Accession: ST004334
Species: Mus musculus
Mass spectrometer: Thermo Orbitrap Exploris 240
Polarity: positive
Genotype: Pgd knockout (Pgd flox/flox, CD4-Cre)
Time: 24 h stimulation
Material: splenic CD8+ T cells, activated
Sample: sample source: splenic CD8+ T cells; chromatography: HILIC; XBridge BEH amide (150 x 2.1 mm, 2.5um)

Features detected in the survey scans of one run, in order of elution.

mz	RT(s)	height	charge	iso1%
431.385	145	3.3e5	-	-
369.352	145	2.9e5	-	-
433.178	145	2.8e5	-	-
250.180	145	2.6e5	-	-
255.232	145	2.5e5	-	-
283.263	145	2.5e5	-	-
314.233	145	2.4e5	-	-
281.051	145	2.4e5	-	-
314.305	145	1.9e5	-	-
354.337	145	1.8e5	-	-
434.385	145	1.8e5	-	-
482.382	145	1.6e5	-	-
305.247	145	1.6e5	-	-
224.063	145	1.5e5	-	-
358.202	145	1.2e5	-	-
579.107	145	1.2e5	1	48
447.101	145	1.1e5	-	-
295.227	145	1.1e5	-	-
225.060	145	1.1e5	-	-
350.292	145	1.1e5	-	-
411.395	145	1.0e5	-	-
463.378	145	9.6e4	-	-
403.248	145	9.5e4	-	-
248.237	145	9.4e4	-	-
294.207	145	7.3e4	-	-
279.231	145	6.3e4	-	-
228.196	146	6.5e5	-	-
310.311	146	6.5e5	1	14
296.295	146	5.2e5	-	-
226.180	146	3.6e5	-	-
173.132	146	3.2e5	-	-
478.411	146	2.9e5	1	28
406.353	146	2.7e5	-	-
197.117	146	2.6e5	-	-
384.348	146	2.4e5	-	-
244.190	146	2.3e5	-	-
505.088	146	1.8e5	1	39
234.221	146	1.7e5	-	-
232.136	146	1.6e5	-	-
267.172	146	1.6e5	-	-
191.143	146	1.4e5	-	-
444.380	146	1.3e5	-	-
283.227	146	1.3e5	-	-
326.306	146	1.3e5	-	-
241.216	146	1.1e5	-	-
267.232	146	1.0e5	-	-
221.153	146	1.0e5	-	-
377.046	146	9.9e4	-	-
198.185	146	7.0e4	-	-
320.316	146	5.9e4	-	-
281.211	146	5.8e4	-	-
382.296	146	5.8e4	-	-
165.163	146	5.8e4	-	-
272.258	146	5.7e4	-	-
122.081	146	4.8e4	-	-
458.254	146	4.5e4	-	-
669.206	147	6.3e5	1	34
238.253	147	5.0e5	-	-
450.380	147	4.5e5	1	23
364.343	147	4.1e5	-	-
522.437	147	3.9e5	1	27
213.185	147	3.1e5	-	-
255.195	147	2.9e5	-	-
268.263	147	2.7e5	-	-
227.128	147	2.6e5	-	-
127.112	147	2.3e5	-	-
246.221	147	1.6e5	-	-
429.089	147	1.5e5	-	-
163.148	147	1.5e5	-	-
308.168	147	1.4e5	-	-
392.374	147	1.3e5	-	-
389.327	147	1.3e5	-	-
461.384	147	1.2e5	-	-
291.116	147	1.2e5	-	-
149.132	147	8.4e4	-	-
334.332	147	8.3e4	-	-
191.179	147	8.2e4	-	-
413.197	147	8.0e4	-	-
181.158	147	7.9e4	-	-
265.216	147	6.8e4	-	-
143.106	147	6.1e4	-	-
149.096	147	5.9e4	-	-
433.353	148	5.3e5	1	23
282.279	148	4.2e5	-	-
258.221	148	3.2e5	-	-
251.164	148	2.8e5	-	-
312.291	148	2.1e5	-	-
245.128	148	1.6e5	-	-
199.169	148	1.4e5	-	-
182.154	148	1.2e5	-	-
347.316	148	1.2e5	-	-
241.179	148	1.1e5	-	-
157.086	148	8.5e4	-	-
214.216	148	7.5e4	-	-
237.185	148	6.7e4	-	-
135.117	148	6.6e4	-	-
137.132	148	4.2e4	-	-
330.228	149	5.7e5	1	10
123.080	149	4.9e5	-	-
242.248	149	3.2e5	-	-
